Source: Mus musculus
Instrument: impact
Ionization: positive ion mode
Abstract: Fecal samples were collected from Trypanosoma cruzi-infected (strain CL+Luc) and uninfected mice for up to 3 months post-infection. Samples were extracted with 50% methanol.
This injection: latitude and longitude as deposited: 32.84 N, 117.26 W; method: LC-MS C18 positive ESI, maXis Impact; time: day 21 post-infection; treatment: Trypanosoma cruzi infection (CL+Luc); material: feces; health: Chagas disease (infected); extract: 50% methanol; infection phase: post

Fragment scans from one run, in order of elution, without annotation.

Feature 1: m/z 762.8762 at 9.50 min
117.0960:100 496.3327:76 467.3106:74 438.2913:71 447.2944:69 409.2685:69 679.4600:65 175.1373:64 737.5020:63 389.2537:62 621.4182:58 505.3353:56 563.3774:54 525.3530:51 186.1281:43 233.1781:38 380.2483:37 496.8314:35 738.5016:33 554.3727:33 87.0493:32 525.8536:30 409.7700:30 157.1267:28 99.0853:28 680.4622:28 438.7893:27 583.3943:26

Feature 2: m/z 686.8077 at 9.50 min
685.2115:100 684.9592:76 117.0961:27 175.1387:24 133.0905:19 447.2960:15 684.4548:12 505.3329:11 593.3818:11 403.2552:11 467.3078:11 449.2727:10 577.3796:10 177.1168:10 157.1293:9 591.3926:9 535.3501:9 381.2415:9 683.4244:9 683.9581:9 433.2776:9 87.0493:9 417.2652:9 461.2925:8 460.3156:8 679.4479:8 504.8303:8 621.4018:8

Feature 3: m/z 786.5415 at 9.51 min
786.5414:100 117.0955:16 175.1368:12 783.8742:11 186.1290:8 764.8616:8 505.3367:8 764.5257:7 447.2949:7 389.2552:7 764.1953:7 784.2097:7 783.5393:6 765.1987:5 233.1796:5 679.4580:5 157.1263:4 621.4188:4 737.5046:4 99.0854:4 563.3757:4 291.2206:4 784.5372:4 215.1468:4 157.1082:3 331.2116:3 255.1575:3 87.0498:3

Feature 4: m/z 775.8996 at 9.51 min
117.0953:100 175.1370:58 679.4559:53 233.1759:51 438.2922:47 505.3321:46 447.2925:45 460.3052:45 489.3250:44 433.2776:43 621.4163:42 723.4843:40 157.1265:40 389.2541:40 518.3491:39 737.4987:38 431.2801:38 467.3117:38 563.3756:37 576.3909:37 402.2608:37 496.3335:36 525.3508:34 99.0854:34 460.8045:33 115.0796:31 108.0919:31 467.8155:30

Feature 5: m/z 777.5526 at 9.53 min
117.0963:100 175.1363:94 233.1790:65 737.5029:58 99.0854:51 563.3775:51 115.0795:50 467.3114:48 157.1266:48 447.2954:46 491.3192:45 186.1287:45 489.3233:41 723.4890:41 431.2827:41 460.3058:41 389.2531:40 505.3355:39 496.3342:38 402.2611:34 438.2923:34 518.3422:33 409.2716:31 679.4653:31 433.2800:30 547.3652:30 680.4633:29 665.4428:27

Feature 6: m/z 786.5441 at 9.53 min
786.5416:100 117.0961:14 175.1374:11 764.5272:10 447.2946:9 764.8649:9 505.3385:8 621.4159:8 563.3735:8 764.1937:8 783.8751:8 389.2544:6 784.2030:5 783.5459:5 186.1277:5 157.1277:5 679.4614:5 765.1983:5 737.5015:5 233.1782:5 115.0797:4 157.1106:4 738.5056:4 506.3395:3 331.2104:3 680.4651:3 87.0510:3 215.1485:3

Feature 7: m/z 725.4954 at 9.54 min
87.0493:100 117.0943:41 203.1325:39 175.1379:24 704.9788:16 722.4848:16 233.1799:14 591.3720:14 705.4819:11 721.9819:11 88.0526:11 722.2451:11 417.2518:11 704.4556:11 145.0902:10 707.4508:10 475.2902:10 673.7780:9 722.8015:9 703.1397:9 115.0814:8 723.1448:8 533.3326:7 704.5120:7 204.1349:7 157.1291:7 504.3319:7 133.0910:7

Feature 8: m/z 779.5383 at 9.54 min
779.5399:100 117.0970:35 175.1377:23 621.4174:19 447.2981:19 438.2914:18 505.3377:18 737.5004:18 389.2538:17 233.1783:17 679.4598:17 563.3797:16 157.1258:16 496.3308:15 402.2587:14 489.3209:13 467.3084:13 87.0500:13 431.2836:13 409.2673:13 576.3853:13 525.3566:12 186.1275:11 723.4883:11 460.3026:11 99.0856:11 115.0802:10 665.4519:10

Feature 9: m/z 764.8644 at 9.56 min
764.8650:100 438.2907:28 467.3116:27 496.3335:27 737.5035:23 447.2943:22 409.2696:22 117.0967:18 389.2531:17 554.3746:17 525.3552:17 563.3799:16 505.3366:16 175.1375:16 380.2508:15 621.4214:14 679.4621:14 467.8146:14 496.8322:13 186.1281:12 233.1790:12 525.8541:11 438.7916:11 583.3949:11 554.8732:10 738.5081:10 157.1258:10 409.7709:10

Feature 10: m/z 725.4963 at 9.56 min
87.0497:100 175.1374:26 117.0970:23 722.4799:22 99.0857:18 233.1788:17 371.2415:13 203.1333:13 722.0009:13 704.4734:11 705.4886:11 417.2529:11 145.0890:10 533.3470:10 157.1276:10 679.4638:9 685.4661:9 722.2428:9 704.9752:9 447.2937:8 475.2957:8 673.4561:8 133.0944:8 200.1225:7 707.4594:7 186.1258:7 723.1473:7 496.3349:7

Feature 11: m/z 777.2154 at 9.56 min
117.0958:100 175.1371:58 505.3382:58 389.2547:56 447.2961:56 99.0861:50 621.4240:50 737.5045:49 496.3341:45 679.4603:44 467.3068:44 233.1783:40 525.3553:39 402.2593:39 115.0799:37 186.1287:36 775.5029:36 460.3031:34 157.1275:34 491.3228:33 563.3738:32 380.2474:30 438.2923:30 489.3228:30 87.0504:29 409.2694:28 549.3589:27 576.3898:26

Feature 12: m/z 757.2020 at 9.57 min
117.0959:100 175.1367:66 447.2946:64 737.5031:56 505.3372:55 563.3765:55 679.4637:54 621.4229:51 438.2901:47 496.3330:46 467.3124:45 233.1788:42 389.2543:42 409.2686:40 99.0861:37 186.1286:32 380.2472:30 525.3539:29 108.0917:28 157.1266:26 157.1083:26 115.0802:26 244.1698:24 438.7920:23 554.3724:23 215.1496:21 622.4218:21 506.3355:19

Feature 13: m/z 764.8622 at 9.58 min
764.8621:100 438.2899:30 467.3117:27 409.2680:24 737.5026:22 447.2923:22 496.3302:21 117.0950:20 525.3519:20 505.3372:18 554.3728:18 380.2481:18 679.4626:17 621.4211:17 175.1378:16 389.2517:15 563.3778:14 438.7926:14 186.1286:13 525.8541:12 467.8137:12 583.3958:12 496.8313:11 351.2270:10 157.1273:10 409.7718:10 680.4615:9 157.1087:9

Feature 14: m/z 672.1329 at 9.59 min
669.4294:100 117.0964:54 669.9316:52 87.0494:38 175.1381:31 670.4387:28 389.2466:26 447.2919:25 621.4111:24 505.3332:24 668.7693:23 233.1783:21 563.3769:21 157.1239:19 313.2020:19 669.1168:16 409.2669:16 371.2424:14 433.2767:13 429.2819:12 598.4047:12 667.4147:12 653.4133:11 419.2627:11 177.1170:11 380.2499:11 381.2477:11 424.2780:11

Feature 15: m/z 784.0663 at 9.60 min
764.5275:100 764.1941:91 117.0971:65 781.1835:57 780.8518:56 780.2054:55 175.1368:49 764.8685:39 447.2909:37 781.5148:36 505.3383:34 563.3768:33 679.4612:31 87.0503:30 233.1769:26 765.1887:24 157.1282:24 780.5403:23 496.3261:22 115.0780:21 157.1107:21 525.3451:20 622.4179:20 186.1283:18 371.2426:18 621.4153:17 313.1992:17 99.0869:17

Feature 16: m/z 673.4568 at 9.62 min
117.0959:100 447.2909:82 670.4412:68 505.3293:68 621.4191:59 175.1369:54 563.3763:53 669.9279:51 87.0511:51 99.0862:45 389.2498:43 157.1282:43 133.0910:39 115.0787:38 186.1282:35 504.3248:35 623.3856:33 467.3112:31 233.1799:31 331.2091:30 429.2835:30 670.9484:29 490.3115:28 373.2311:27 371.2448:27 569.3787:25 468.2999:25 496.3205:25

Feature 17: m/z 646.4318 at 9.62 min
644.4315:100 644.0991:79 646.4273:55 644.7691:48 157.1274:11 117.0965:8 87.0499:7 447.2924:7 233.1808:6 505.3403:5 331.2116:4 644.3303:4 623.4149:4 525.3564:4 429.2933:4 391.2370:3 643.7610:3 477.3057:3

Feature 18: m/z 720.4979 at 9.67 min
87.0499:100 117.0965:88 175.1386:81 717.1377:56 99.0861:51 447.2963:45 133.0915:45 717.9775:44 717.4672:40 717.8121:40 718.2372:37 144.0825:34 679.4591:34 563.3725:32 157.1280:32 533.3438:31 233.1776:30 716.7988:29 607.4017:27 505.3311:26 497.8247:26 526.3466:24 718.4940:24 433.2740:24 291.2235:24 115.0811:23 496.3405:22 718.7168:22

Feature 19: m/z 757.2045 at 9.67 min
117.0958:100 175.1369:92 447.2961:68 505.3359:67 563.3787:57 467.3107:57 737.5019:56 621.4224:53 679.4617:52 87.0496:50 438.2908:50 389.2542:50 409.2679:45 233.1784:45 157.1273:44 115.0800:41 496.3314:36 525.3532:36 554.3704:32 380.2468:29 99.0854:28 186.1289:26 738.5067:23 496.8371:23 108.0903:23 583.3976:22 438.7919:22 467.8117:21

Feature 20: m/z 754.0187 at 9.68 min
117.0958:100 87.0498:88 175.1371:74 447.2953:60 505.3354:49 115.0805:48 751.8337:42 438.2898:41 467.3144:40 621.4181:40 563.3762:39 389.2552:37 108.0911:36 157.1255:35 233.1790:34 751.4973:34 752.1643:33 409.2693:32 737.4975:32 679.4628:31 496.3278:30 351.2291:30 186.1284:29 203.1310:27 380.2493:23 496.8365:20 738.5106:20 525.3521:19

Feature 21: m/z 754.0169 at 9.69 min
87.0500:100 117.0961:70 175.1374:47 233.1774:43 563.3765:38 389.2552:37 496.3314:37 447.2945:34 505.3402:28 438.2892:28 157.1278:26 115.0801:26 525.3559:22 186.1297:22 679.4641:21 467.3109:20 621.4210:20 99.0869:20 409.2727:20 751.8372:19 751.4948:18 467.8105:18 554.3768:17 380.2466:17 203.1319:16 108.0915:15 313.2027:15 752.4998:15

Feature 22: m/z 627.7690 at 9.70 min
447.2940:100 563.3773:82 117.0965:75 624.4153:62 621.4225:59 175.1370:59 624.7510:56 389.2544:56 313.2025:46 505.3342:45 449.2771:43 565.3535:43 177.1174:42 438.2857:40 89.0660:39 186.1274:38 625.4196:38 496.3275:36 468.3072:33 579.3723:32 487.3271:31 507.3119:31 448.2926:30 381.2347:30 115.0802:30 463.2815:30 233.1818:29 533.8497:28

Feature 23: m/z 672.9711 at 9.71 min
669.9308:100 669.4316:97 157.1291:77 175.1365:77 670.4489:58 115.0812:56 133.0910:54 670.9482:50 409.2633:48 405.2442:44 117.0965:43 447.2913:43 563.3781:42 424.2765:42 233.1784:40 87.0494:34 482.3202:34 483.3156:32 352.2150:31 454.2951:31 548.3585:30 591.3895:29 621.4216:29 144.0821:28 410.2585:28 446.2831:28 438.2876:28 641.4371:28

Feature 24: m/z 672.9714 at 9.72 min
669.4371:100 669.9369:98 157.1275:90 175.1369:74 117.0960:60 670.4453:54 99.0862:53 447.2936:53 177.1188:49 505.3415:47 621.4273:46 115.0798:45 419.2609:38 563.3704:37 133.0902:36 533.3530:36 651.4325:34 463.2897:34 87.0507:33 504.3279:33 579.3649:33 389.2501:33 479.2872:33 599.3891:32 371.2423:31 652.4534:31 449.2763:30 467.3108:30

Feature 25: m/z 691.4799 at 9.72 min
117.0952:100 175.1382:56 689.4517:52 389.2516:50 447.2944:45 99.0861:40 505.3299:39 177.1213:39 679.4539:38 157.1275:35 115.0812:34 688.4586:34 563.3754:33 477.3024:29 133.0905:25 621.4116:24 688.1187:24 331.2068:24 467.3030:24 689.0967:23 581.3594:21 688.8076:21 351.2249:21 429.2857:20 643.4203:20 87.0500:20 562.3708:20 496.8337:19

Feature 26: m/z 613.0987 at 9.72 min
611.3899:100 447.2948:100 389.2537:72 563.3810:70 175.1375:60 117.0955:54 505.3319:53 448.3077:46 233.1825:45 521.3298:37 87.0490:36 165.1058:35 380.2430:34 133.0927:34 157.1293:34 184.8950:34 445.2843:31 438.2936:30 390.2609:30 289.1673:30 554.3811:29 410.2758:28 463.2874:28 475.3058:26 99.0855:24 388.2510:24 409.2639:24

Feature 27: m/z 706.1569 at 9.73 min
117.0963:100 702.8004:99 702.4568:97 175.1375:94 563.3806:78 447.2873:77 621.4215:71 133.0922:65 157.1272:57 505.3383:56 607.3992:51 679.4739:51 703.1312:46 556.8587:44 144.0830:39 157.1081:39 665.4487:39 87.0502:38 525.3479:38 115.0811:37 99.0865:36 429.2846:35 101.1007:32 233.1797:32 89.0640:31 440.2734:31 291.2158:31 564.3784:30

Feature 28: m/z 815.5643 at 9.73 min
815.5633:100 813.2298:65 813.5649:50 812.8929:43 813.8948:26 117.0970:13 447.2990:11 505.3367:9 764.1949:9 563.3771:8 175.1381:7 621.4180:7 679.4600:7 737.5020:7 389.2516:6 764.8646:6 764.5300:6 186.1284:5 157.1258:4 795.5464:4 99.0856:4 738.5046:4 233.1808:4 115.0795:4 765.2000:4 157.1091:4 622.4203:4 331.2110:4

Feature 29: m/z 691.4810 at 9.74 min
117.0963:100 175.1372:85 621.4142:84 687.7889:77 563.3804:76 505.3352:73 688.4645:68 447.2909:67 691.4792:65 389.2503:58 99.0858:58 674.2123:56 689.4493:56 233.1785:54 688.1245:51 115.0805:43 679.4611:40 87.0499:39 133.0930:39 407.2326:38 409.2726:38 467.3115:38 157.1281:35 496.3317:35 186.1289:33 581.3537:33 409.7723:32 349.1857:31

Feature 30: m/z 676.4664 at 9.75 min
674.2109:100 674.4574:71 673.9558:66 674.7139:41 117.0950:23 175.1369:17 674.9569:15 157.1276:13 380.2498:10 505.3337:9 483.3061:9 652.4478:9 467.3139:8 133.0898:8 87.0499:8 621.4156:8 674.1451:8 447.2959:8 496.8325:8 115.0799:8 389.2520:7 563.3781:7 438.2968:7 653.4141:6 215.1498:6 371.2447:6 433.2791:6 255.1598:6

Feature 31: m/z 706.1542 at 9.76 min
117.0961:100 621.4198:87 447.2952:86 563.3773:84 702.8035:84 389.2552:68 702.4640:63 87.0511:62 175.1354:59 505.3353:57 679.4648:56 115.0827:52 133.0906:51 393.2127:50 467.8100:47 703.1285:46 607.4047:40 99.0866:40 625.3782:38 703.4689:35 233.1783:34 382.2303:33 525.3506:32 177.1144:32 535.3444:32 545.3785:32 445.2851:32 554.3793:31

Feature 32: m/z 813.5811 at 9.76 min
117.0962:100 175.1372:67 447.2957:65 389.2533:59 679.4573:55 563.3770:55 186.1290:54 621.4189:53 157.1265:52 505.3398:50 737.5004:48 233.1782:45 511.3378:41 157.1097:39 395.2529:35 467.3168:34 438.2925:34 482.3148:34 99.0862:33 115.0805:33 424.2763:33 540.3625:33 795.5447:32 87.0499:29 554.3760:27 496.3329:27 764.5345:27 680.4661:26

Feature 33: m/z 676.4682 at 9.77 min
673.9545:100 674.4588:97 674.2068:90 674.7049:56 674.9647:30 117.0961:26 157.1272:24 447.2954:24 389.2513:17 99.0860:17 87.0504:16 505.3391:16 563.3738:15 621.4303:14 175.1380:14 454.2891:13 255.1605:13 467.3125:13 115.0799:12 380.2522:11 674.1343:11 438.2921:11 673.4465:11 673.1122:11 331.2085:11 429.2851:11 313.1993:10 409.2697:10

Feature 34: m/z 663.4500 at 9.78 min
663.4479:100 175.1381:12 117.0948:11 99.0845:8 505.3423:8 409.2667:8 651.4330:7 661.4475:7 467.3103:7 438.2936:7 133.0925:7 525.3500:7 607.4037:6 81.0364:6 563.3768:6 389.2493:6 447.2851:6 87.0511:6 453.2943:6 157.1308:6 540.3615:6 460.3076:6 391.2360:6 477.2980:6 637.4080:5 621.4244:5 549.3720:5 435.2587:5

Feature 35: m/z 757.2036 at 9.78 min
117.0959:100 175.1383:96 505.3412:79 447.2951:74 737.5032:69 563.3787:68 233.1794:64 467.3123:63 621.4197:60 157.1270:56 389.2537:56 679.4626:55 438.2902:55 409.2703:52 99.0860:50 496.3320:45 87.0499:44 186.1290:42 525.3535:39 554.3764:37 380.2506:36 583.3963:32 115.0805:32 680.4680:29 313.2016:29 157.1086:29 108.0911:27 467.8126:26

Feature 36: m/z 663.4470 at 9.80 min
663.4450:100 117.0952:15 389.2511:13 447.2943:11 175.1357:9 505.3341:8 115.0794:8 563.3738:7 409.2650:7 609.3943:6 504.3243:6 99.0861:6 661.4522:6 621.4190:6 87.0497:6 432.2694:6 549.3669:6 403.2499:6 438.2895:5 133.0909:5 233.1804:5 445.2834:5 81.0372:5 89.0659:5 435.2550:5 375.2437:5 496.3351:5 525.3517:5

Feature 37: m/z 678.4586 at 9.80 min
678.4551:100 675.4486:49 675.9514:42 676.4566:22 175.1376:17 674.9598:16 117.0961:16 447.2896:15 389.2536:15 675.2126:12 157.1267:12 133.0921:11 621.4105:10 409.2712:10 563.3786:8 505.3396:8 380.2505:8 89.0659:8 421.2460:8 363.2029:7 438.2934:7 313.2010:6 676.9573:6 99.0863:6 186.1299:6 663.4595:5 506.3415:5 115.0809:5

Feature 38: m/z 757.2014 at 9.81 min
117.0962:100 505.3366:82 447.2955:78 175.1366:75 737.5004:70 621.4197:67 438.2910:63 389.2519:61 679.4601:58 563.3784:57 233.1787:54 157.1271:53 467.3097:53 115.0808:52 409.2698:51 496.3339:47 525.3529:43 186.1283:40 108.0912:40 380.2510:39 99.0861:35 554.3757:34 87.0495:34 467.8154:30 157.1082:29 583.3932:28 506.3370:24 612.4201:23

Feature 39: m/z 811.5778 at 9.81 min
117.0964:100 175.1376:88 563.3762:48 505.3393:45 389.2542:43 233.1779:43 115.0805:42 99.0851:42 540.3545:41 795.5457:38 621.4164:38 186.1276:37 737.5000:36 157.1254:35 679.4567:34 767.5175:34 419.2610:33 453.2923:33 651.4306:33 467.3138:32 511.3428:32 756.8397:31 447.2943:30 535.3455:30 482.3176:28 796.5506:27 395.2533:26 576.3906:26

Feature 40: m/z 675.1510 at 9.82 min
673.1088:100 672.7761:68 157.1266:60 175.1384:59 117.0962:56 673.4468:54 447.2963:54 621.4220:53 563.3770:50 438.2927:43 409.2720:43 505.3345:42 583.3943:38 483.3061:35 305.1591:30 313.2012:28 99.0859:28 595.3621:27 363.1993:27 599.3950:27 454.2873:27 115.0808:26 489.3251:26 389.2491:26 177.1158:26 396.2440:25 512.3311:25 518.3458:25

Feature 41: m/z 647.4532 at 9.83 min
117.0959:100 447.2898:91 175.1378:62 644.4292:61 389.2535:58 563.3788:56 99.0844:56 333.1881:47 313.1993:47 405.2492:46 438.2902:46 87.0509:44 526.3395:42 621.4150:39 505.3330:39 115.0794:38 507.3163:37 593.3845:36 449.2669:35 157.1274:34 433.2745:34 533.3496:34 429.2880:30 453.2956:29 496.8368:29

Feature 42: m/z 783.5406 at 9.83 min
783.5410:100 87.0498:66 117.0950:40 175.1376:39 779.8734:39 764.1962:38 467.3095:33 447.2943:32 764.5306:32 409.2676:29 764.8652:28 780.1978:27 737.5036:25 780.5131:25 496.3382:24 203.1328:23 621.4183:23 563.3743:22 679.4581:21 157.1271:19 780.8538:19 233.1788:19 467.8116:19 505.3351:17 525.3541:17 115.0796:16 380.2437:16 389.2549:15

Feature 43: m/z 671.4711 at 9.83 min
669.9357:100 669.4323:97 117.0964:58 649.1032:52 496.3331:42 621.4223:37 505.3375:36 157.1268:36 175.1362:35 233.1774:35 133.0907:32 389.2545:31 467.3153:29 454.2895:29 518.3394:27 583.8993:26 87.0487:26 425.2639:25 438.2898:25 599.8927:25 115.0802:24 409.2682:23 483.3123:23 447.2943:22 563.3833:22 648.7676:21 438.7928:20 490.3167:20

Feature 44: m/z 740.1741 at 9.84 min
117.0956:100 736.8227:81 175.1364:79 99.0867:72 737.4989:65 736.4842:57 133.0918:54 737.1500:52 233.1810:48 563.3730:44 738.5120:40 157.1270:37 721.7401:36 679.4559:32 87.0476:29 651.4387:28 144.0806:28 433.2825:27 637.4177:24 371.2390:24 475.3112:22 621.4143:22 389.2451:22 505.3416:22 723.4787:22 313.2041:22 460.3033:21 570.3702:21

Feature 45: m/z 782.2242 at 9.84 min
779.2053:100 779.5385:96 87.0496:79 778.8693:77 779.8716:43 764.5303:34 764.1905:30 117.0957:28 203.1318:27 175.1363:24 621.4236:22 438.2946:22 554.3771:21 496.8359:20 563.3792:20 496.3325:20 99.0851:20 186.1282:20 157.1262:19 233.1782:19 780.5244:19 467.3076:18 679.4577:18 380.2483:17 447.2946:16 737.4980:16 525.3511:16 780.2082:15

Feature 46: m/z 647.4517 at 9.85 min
117.0971:100 505.3334:79 447.2939:77 563.3802:70 389.2548:66 621.4280:56 175.1375:54 449.2728:51 233.1794:51 433.2776:50 622.4193:45 644.1013:44 623.3980:43 439.2860:41 186.1282:40 87.0496:40 409.2640:38 526.3464:36 99.0860:34 352.2198:33 438.7962:33 157.1262:31 429.2804:30 375.2371:30 511.3370:30 313.2008:30 507.3066:29 554.3720:29

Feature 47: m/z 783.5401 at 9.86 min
783.5433:100 87.0494:56 117.0962:38 764.5291:33 764.1954:29 438.2910:26 737.5016:23 779.8733:22 496.3318:21 175.1358:20 203.1313:20 467.3126:18 525.3535:18 409.2696:18 563.3744:17 780.2079:17 505.3389:17 679.4651:17 157.1265:17 780.5195:16 186.1281:15 447.2918:15 621.4183:14 764.8593:14 496.8378:14 467.8134:12 765.1969:12 380.2479:11

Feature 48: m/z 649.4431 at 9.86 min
649.4395:100 647.4348:15 447.2886:14 505.3353:10 175.1373:10 621.4133:10 389.2500:9 646.4277:9 117.0954:9 380.2446:9 468.3048:8 438.2880:8 563.3736:8 467.3110:8 555.3710:7 331.2171:7 507.3214:7 439.2781:7 623.4061:6 497.3246:6 565.3606:6 177.1179:6 157.1087:6 564.3893:6 496.3348:6 89.0645:6 646.9241:6 352.2216:6

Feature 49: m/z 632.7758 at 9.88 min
117.0973:100 389.2518:89 447.2967:86 579.3754:68 175.1377:66 563.3725:66 99.0854:66 505.3342:64 621.4197:57 409.2728:48 233.1825:46 607.4028:42 475.8133:41 438.2896:39 115.0786:39 158.9702:38 359.2254:37 591.3994:37 622.4242:36 87.0484:35 504.3270:34 448.2944:34 463.2837:33 629.7647:32 342.2244:31 506.3335:29 347.2042:28 521.3326:28

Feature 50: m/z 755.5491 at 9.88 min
117.0958:100 175.1364:76 505.3376:64 447.2936:54 233.1784:53 621.4172:51 438.2897:50 679.4606:45 496.3319:44 467.3102:44 563.3793:42 737.4973:41 99.0870:38 389.2531:37 157.1268:37 87.0505:35 115.0795:34 186.1280:33 525.3521:33 554.3759:29 467.8140:27 137.1118:26 409.2709:26 380.2478:25 108.0908:24 496.8361:22 583.3945:22 313.2068:22

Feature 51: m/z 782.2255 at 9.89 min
778.8693:100 779.2068:95 779.5370:75 117.0949:53 175.1369:50 87.0495:48 764.5282:41 779.8685:39 409.2701:38 467.3126:37 764.8611:33 389.2534:32 496.3306:31 737.5014:30 447.2975:30 157.1274:29 563.3804:28 621.4192:28 233.1795:25 679.4606:25 186.1286:24 525.3558:24 203.1309:21 780.1996:21 554.8792:21 99.0860:20 780.5228:20 764.1970:20
